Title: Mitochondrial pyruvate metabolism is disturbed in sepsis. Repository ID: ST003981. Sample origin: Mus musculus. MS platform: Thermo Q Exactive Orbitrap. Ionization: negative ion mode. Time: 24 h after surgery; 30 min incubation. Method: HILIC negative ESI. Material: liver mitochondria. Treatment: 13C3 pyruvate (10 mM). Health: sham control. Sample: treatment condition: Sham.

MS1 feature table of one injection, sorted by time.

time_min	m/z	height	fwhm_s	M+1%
3.93	236.970	6.0e6	5	-
3.95	208.059	1.1e6	22	-
3.96	127.001	1.2e6	112	-
3.97	141.017	9.5e6	6	-
4.01	161.045	4.9e6	6	-
4.02	236.970	5.7e6	10	-
4.05	211.063	6.4e5	12	-
4.11	235.973	1.5e7	4	-
4.11	141.017	9.1e6	9	-
4.11	119.035	1.7e6	10	-
4.12	79.956	5.2e5	13	-
4.14	307.988	3.3e6	10	-
4.18	236.970	5.1e6	7	-
4.19	96.970	8.3e5	122	-
4.21	79.957	3.5e6	5	-
4.22	211.063	1.0e6	10	-
4.23	235.973	1.4e7	13	-
4.24	208.059	2.4e6	8	-
4.31	211.063	1.3e6	3	-
4.34	79.957	5.6e6	6	-
4.34	161.045	5.5e6	63	-
4.35	119.035	2.1e6	18	-
4.36	267.072	9.2e5	73	-
4.41	211.063	1.5e6	3	-
4.43	79.957	5.8e6	7	-
4.45	236.970	4.4e6	3	-
4.48	208.069	2.9e6	25	8
4.49	208.033	4.7e5	5	-
4.51	211.063	1.8e6	5	-
4.52	236.970	4.4e6	14	-
4.52	94.030	1.6e6	179	6
4.53	79.957	6.9e6	13	-
4.55	116.928	4.6e6	20	-
4.55	156.012	2.2e6	124	-
4.56	211.063	1.7e6	2	-
4.60	211.063	1.8e6	4	-
4.61	208.033	5.5e5	11	-
4.70	119.035	2.0e6	22	-
4.72	236.970	4.0e6	56	-
4.74	208.059	5.2e6	11	-
4.74	140.108	1.3e6	91	-
4.80	79.957	1.0e7	10	-
4.81	155.002	1.7e6	5	-
4.82	385.023	2.8e6	97	-
4.82	211.063	2.4e6	9	-
4.84	209.062	3.5e6	54	-
4.84	211.063	2.8e6	3	-
4.84	115.040	1.3e6	3	-
4.85	116.928	2.8e6	3	-
4.85	115.921	1.1e6	9	-
4.85	208.049	5.1e5	3	-
4.86	307.988	1.6e7	33	-
4.86	79.957	1.1e7	5	-
4.86	93.972	6.6e5	5	-
4.88	210.068	6.9e6	30	9
4.88	113.024	2.2e6	2	-
4.88	156.012	1.9e6	5	-
4.89	533.077	8.9e5	73	-
4.89	207.985	7.1e5	19	13
4.89	323.983	6.2e5	69	-
4.90	209.064	5.4e6	69	-
4.90	116.928	2.8e6	6	-
4.90	208.143	7.0e5	4	-
4.91	156.012	2.1e6	7	-
4.91	616.330	6.8e5	62	-
4.91	417.120	5.8e5	14	-
4.92	79.957	1.2e7	6	-
4.92	234.975	7.2e6	3	-
4.93	211.063	3.2e6	7	-
4.93	155.002	1.6e6	13	-
4.93	94.030	1.3e6	12	-
4.94	235.973	7.4e6	10	-
4.94	115.040	1.4e6	5	-
4.94	534.075	8.6e5	58	-
4.95	87.045	3.0e6	209	-
4.95	114.056	2.4e6	203	-
4.95	99.009	9.9e5	10	-
4.95	206.049	7.5e5	56	-
4.96	113.024	2.1e6	9	-
4.96	121.029	1.4e6	12	-
4.96	208.143	7.4e5	10	-
4.97	419.131	7.8e6	55	-
4.97	234.975	7.4e6	5	-
4.97	208.074	1.7e6	14	-
4.97	683.126	1.1e6	71	40
4.97	682.128	8.1e5	34	-
4.97	209.073	4.8e5	3	-
4.98	208.472	5.1e5	3	-
4.99	208.033	7.8e5	13	-
4.99	93.972	6.5e5	4	-
5.00	207.657	4.7e5	9	-
5.02	546.288	6.3e6	51	-
5.03	417.122	6.8e5	17	-
5.04	122.025	1.3e6	14	-
5.05	419.140	1.6e6	54	-
5.05	93.972	5.6e5	2	-
5.05	417.152	5.0e5	6	-
5.06	79.957	1.3e7	9	-
5.06	101.024	2.6e6	14	-
5.06	113.024	2.4e6	7	-
5.06	115.040	1.3e6	7	-
5.07	234.975	6.9e6	3	-
5.08	156.012	1.9e6	7	-
5.08	222.044	6.7e5	54	-
5.09	79.957	1.2e7	5	-
5.10	234.975	7.2e6	4	-
5.10	308.989	1.7e6	74	22
5.10	547.292	1.5e6	51	-
5.10	94.030	1.3e6	4	-
5.10	134.895	1.0e6	64	-
5.10	208.096	1.0e6	9	-
5.10	207.986	8.0e5	5	15
5.10	93.972	5.8e5	3	-
5.11	235.973	6.9e6	3	2
5.11	306.040	1.7e6	69	-
5.11	155.002	1.6e6	3	-
5.11	208.033	9.4e5	7	-
5.11	208.053	7.5e5	15	-
5.13	441.114	6.4e5	61	-
5.14	116.928	2.8e6	10	-
5.14	420.135	1.3e6	51	-
5.14	208.143	7.4e5	14	-
5.14	548.284	6.4e5	52	-
5.15	79.957	1.2e7	4	-
5.15	235.973	7.5e6	2	-
5.15	208.055	1.3e6	4	-
5.15	103.040	1.1e6	14	-
5.15	417.124	6.5e5	13	-
5.18	115.040	1.3e6	4	-
5.19	208.069	5.4e6	33	-
5.19	384.025	3.7e6	92	-
5.19	119.035	2.0e6	5	-
5.19	208.056	1.5e6	15	-
5.20	234.975	7.3e6	4	-
5.20	156.012	1.9e6	5	8
5.20	121.029	1.3e6	10	-
5.21	211.063	3.0e6	4	-
5.21	116.928	2.9e6	5	-
5.21	115.921	1.1e6	16	-
5.21	305.994	8.9e5	62	-
5.22	115.040	1.2e6	7	-
5.22	417.122	6.2e5	27	-
5.23	101.024	2.6e6	11	-
5.23	75.009	1.5e6	11	-
5.24	307.988	1.5e7	3	-
5.24	155.002	1.7e6	7	-
5.24	94.030	1.3e6	6	-
5.24	208.094	7.0e5	6	-
5.25	439.118	5.8e6	75	-
5.25	208.084	5.3e5	5	-
5.26	93.972	6.2e5	11	-
5.27	140.108	1.5e6	28	-
5.28	119.035	2.0e6	11	-
5.29	307.988	1.5e7	2	-
5.29	211.063	3.0e6	5	-
5.29	94.030	1.3e6	3	11
5.29	79.957	1.2e7	19	-
5.30	235.973	7.3e6	13	-
5.30	121.029	1.3e6	5	-
5.31	156.012	2.0e6	7	-
5.33	99.009	8.9e5	29	-
5.34	208.070	5.0e6	3	-
5.34	94.030	1.4e6	3	-
5.34	122.025	1.4e6	18	-
5.34	211.071	5.8e5	23	-
5.35	116.928	3.4e6	11	-
5.35	208.072	2.1e6	5	-
5.35	208.073	2.1e6	3	-
5.35	156.012	1.9e6	6	7
5.35	115.040	1.1e6	3	-
5.36	208.096	7.4e5	17	-
5.37	307.988	1.5e7	23	-
5.37	207.984	6.3e5	3	-
5.37	208.142	6.2e5	3	-
5.39	155.002	1.9e6	5	-
5.40	208.144	6.9e5	8	-
5.41	234.975	8.2e6	19	-
5.41	357.999	9.2e5	81	-
5.42	113.024	2.2e6	19	-
5.42	115.040	1.5e6	5	7
5.42	131.035	1.5e6	9	-
5.42	94.030	1.4e6	5	-
5.42	121.029	1.3e6	8	-
5.44	235.973	7.3e6	6	-
5.45	156.012	2.1e6	4	7
5.45	87.009	7.6e5	12	-
5.47	208.079	5.7e5	6	-
5.48	161.045	4.8e6	22	-
5.48	119.035	2.3e6	4	5
5.48	113.024	2.0e6	3	-
5.48	166.087	1.7e6	26	-
5.48	115.040	1.6e6	3	-
5.48	122.025	1.2e6	5	-
5.48	208.053	9.4e5	6	-
5.49	94.030	1.4e6	5	-
5.50	79.957	1.1e7	6	-
5.50	211.063	2.8e6	10	4
5.51	618.346	7.5e5	88	-
5.51	417.121	5.0e5	18	-
5.52	440.121	8.7e5	64	-
5.52	562.284	5.7e5	62	-
5.53	156.012	1.8e6	8	-
5.53	208.055	1.1e6	6	-
5.53	208.033	7.0e5	14	-
5.53	417.124	4.9e5	11	-
5.54	208.076	7.3e5	14	-
5.55	119.035	1.8e6	4	-
5.56	79.957	8.6e6	2	-
5.57	386.020	1.6e6	91	-
5.57	93.972	4.8e5	2	-
5.58	113.024	2.0e6	6	-
5.60	578.278	2.6e6	67	25
5.60	210.071	1.6e6	9	-
5.62	235.973	7.7e6	6	-
5.62	208.143	4.9e5	3	-
5.63	291.070	6.2e5	98	-
5.63	271.059	4.8e5	13	-
5.66	503.227	4.9e5	42	27
5.67	475.161	6.2e5	41	-
5.68	290.067	5.8e6	102	-
5.69	208.034	4.8e5	13	-
5.73	304.051	7.1e5	14	-
5.74	234.975	1.1e7	14	-
5.74	276.051	1.1e6	23	-
5.75	141.017	1.1e7	3	-
5.75	116.928	9.8e6	9	-
5.75	235.973	9.2e6	8	-
5.78	116.928	1.1e7	2	-
5.79	141.017	1.4e7	5	-
5.79	234.975	1.2e7	4	-
5.79	235.973	1.0e7	4	-
5.79	113.024	2.1e6	13	-
5.79	156.012	2.0e6	70	-
5.79	214.070	7.9e5	286	13
5.80	115.921	3.0e6	12	-
5.84	116.928	1.2e7	5	-
5.88	116.929	1.3e7	2	-
5.92	113.024	2.3e6	25	-
5.93	116.928	1.3e7	6	-
5.95	234.975	1.2e7	9	-
5.96	161.045	5.0e6	59	-
5.96	115.921	3.0e6	9	-
5.98	116.928	1.4e7	18	-
5.99	194.905	6.2e5	23	-
6.02	164.072	4.1e6	25	-
6.18	187.109	2.0e6	9	9
6.19	114.056	2.9e6	173	-
6.19	281.113	8.1e5	15	14
6.20	201.124	6.9e6	14	10
6.20	231.134	4.1e6	15	10
6.21	389.095	5.2e5	15	-
6.22	156.103	4.9e6	225	10
6.22	217.119	1.8e6	13	10
6.22	258.145	5.5e5	14	-
6.25	141.017	1.5e7	28	-
6.25	116.928	1.2e7	4	-
6.30	158.119	7.4e6	9	10
6.30	240.121	5.3e5	9	-
6.31	335.077	5.3e5	10	-
6.33	275.084	9.0e5	26	-
6.35	193.082	1.0e7	19	4
6.36	310.019	6.0e5	23	-
6.37	149.038	5.3e5	15	-
6.42	116.928	1.4e7	6	-
6.44	141.017	1.6e7	2	-
6.45	222.955	6.1e5	96	-
6.46	257.924	5.4e5	94	-
6.47	221.957	2.4e6	119	-
6.47	220.960	1.5e6	109	-
6.47	353.941	6.7e5	122	-
6.48	236.971	1.1e7	18	-
6.51	411.934	4.7e5	116	-
6.57	116.928	1.5e7	13	-
6.57	244.129	9.2e5	12	-
6.58	115.921	3.5e6	47	-
6.64	217.082	7.7e5	8	-
6.65	113.024	2.3e6	35	-
6.65	151.063	1.4e6	3	-
6.67	215.139	2.0e6	22	11
6.67	148.053	2.0e6	3	-
6.69	274.029	5.5e5	6	-
6.70	157.091	1.2e7	6	-
6.70	112.098	7.4e5	6	-
6.71	156.085	1.7e6	5	-
6.71	179.073	5.3e5	6	-
6.72	146.046	1.5e7	6	8
6.72	212.075	1.1e7	90	-
6.72	151.063	5.2e6	6	-
6.72	148.053	4.8e6	5	-
6.72	149.056	3.2e6	6	-
6.72	150.059	3.1e6	6	-
6.72	168.028	8.5e5	7	-
6.72	261.986	5.3e5	6	-
6.72	228.048	4.7e5	8	-
6.73	102.056	1.2e6	8	-
6.73	262.983	8.0e5	6	-
6.77	383.112	5.4e5	12	-
6.83	371.192	5.3e5	8	-
6.84	333.057	1.5e7	8	10
6.91	210.999	5.7e5	375	-
6.97	113.024	2.0e6	4	-
6.98	177.968	2.1e6	117	-
6.98	171.041	6.0e5	8	-
7.03	132.030	3.2e6	24	5
7.06	260.088	9.7e5	12	-
7.06	258.037	7.6e5	11	-
7.07	241.011	7.7e5	10	-
7.07	154.012	6.2e5	18	-
7.08	113.024	2.3e6	5	-
7.09	140.108	3.0e6	202	-
7.09	202.987	7.4e5	150	-
7.09	248.968	5.9e5	17	-
7.09	280.175	5.8e5	179	-
7.10	98.061	5.7e5	185	-
7.13	236.971	1.5e7	54	-
7.13	262.165	1.0e6	186	-
7.13	174.954	9.7e5	115	-
7.13	184.896	8.5e5	121	-
7.13	132.067	6.0e5	185	-
7.13	183.898	5.6e5	100	-
7.13	211.919	5.0e5	95	-
7.18	322.185	1.6e6	211	-
7.21	302.962	9.3e5	118	-
7.22	271.939	4.8e6	146	5
7.26	87.045	3.3e6	287	-
7.26	193.035	1.9e6	17	7
7.31	115.921	4.8e6	35	-
7.39	115.921	4.2e6	3	-
7.40	155.002	8.6e6	74	-
7.44	236.971	1.3e7	8	-
7.46	303.960	1.5e6	121	-
7.50	115.921	5.2e6	8	-
7.52	316.120	6.6e5	168	-
7.53	251.103	1.7e6	21	13
7.53	140.986	6.9e5	171	-
7.59	115.921	5.5e6	6	-
7.59	141.018	5.1e5	9	-
7.69	115.921	6.7e6	7	-
7.69	127.001	4.0e6	174	-
7.69	113.024	2.6e6	112	-
7.69	166.087	2.2e6	276	-
7.71	247.111	2.3e6	23	8
7.71	292.129	2.1e6	21	15
7.71	224.059	1.3e6	47	-
7.75	195.051	3.6e6	36	7
7.79	115.921	6.9e6	3	-
7.85	318.227	9.6e5	102	-
7.87	115.921	6.8e6	6	-
7.91	141.018	5.2e5	10	-
7.92	236.971	1.6e7	47	-
7.98	233.096	4.7e5	17	-
8.01	135.030	6.6e5	45	-
8.06	134.047	1.1e7	27	-
8.07	130.087	6.0e5	116	-
8.11	115.921	8.6e6	6	-
8.11	159.122	5.1e5	87	-
8.12	134.047	1.4e7	3	-
8.12	156.001	7.0e5	92	-
8.13	206.049	9.3e5	31	-
8.17	335.077	6.5e5	93	-
8.20	156.895	5.6e5	70	-
8.21	235.108	3.9e6	17	14
8.21	305.022	7.5e5	74	-
8.24	115.921	1.0e7	7	-
8.25	147.020	9.8e5	468	-
8.27	159.894	5.5e5	83	-
8.28	312.093	8.1e6	7	12
8.28	329.083	3.7e6	7	10
8.28	382.028	3.3e6	7	9
8.28	443.048	2.2e6	7	11
8.28	356.002	2.1e6	6	-
8.28	327.106	2.0e6	6	-
8.28	342.103	1.9e6	8	13
8.28	408.112	1.7e6	6	16
8.28	442.050	1.7e6	8	-
8.28	364.064	1.3e6	6	-
8.28	356.119	1.0e6	6	-
8.28	444.045	6.2e5	9	-
8.28	107.036	5.9e5	6	-
8.28	358.098	5.9e5	7	-
8.28	425.214	5.7e5	9	-
8.28	340.088	5.7e5	9	-
8.28	465.030	5.1e5	7	-
8.28	533.186	5.0e5	6	-
8.29	370.135	4.9e6	7	14
8.29	354.103	4.0e6	7	13
8.29	383.026	2.9e6	7	13
8.29	135.044	1.2e6	6	-
8.29	368.119	9.1e5	6	-
8.30	355.005	8.3e5	7	-
8.30	283.027	7.1e5	69	-
8.30	525.052	5.1e5	6	-
8.31	357.113	8.5e5	9	-
8.31	240.121	6.6e5	65	-
8.32	401.129	3.8e6	114	-
8.32	221.093	2.8e6	16	11
8.32	483.132	6.1e5	70	-
8.33	183.027	4.9e5	43	-
8.34	115.921	1.0e7	6	-
8.34	341.107	1.9e6	114	13
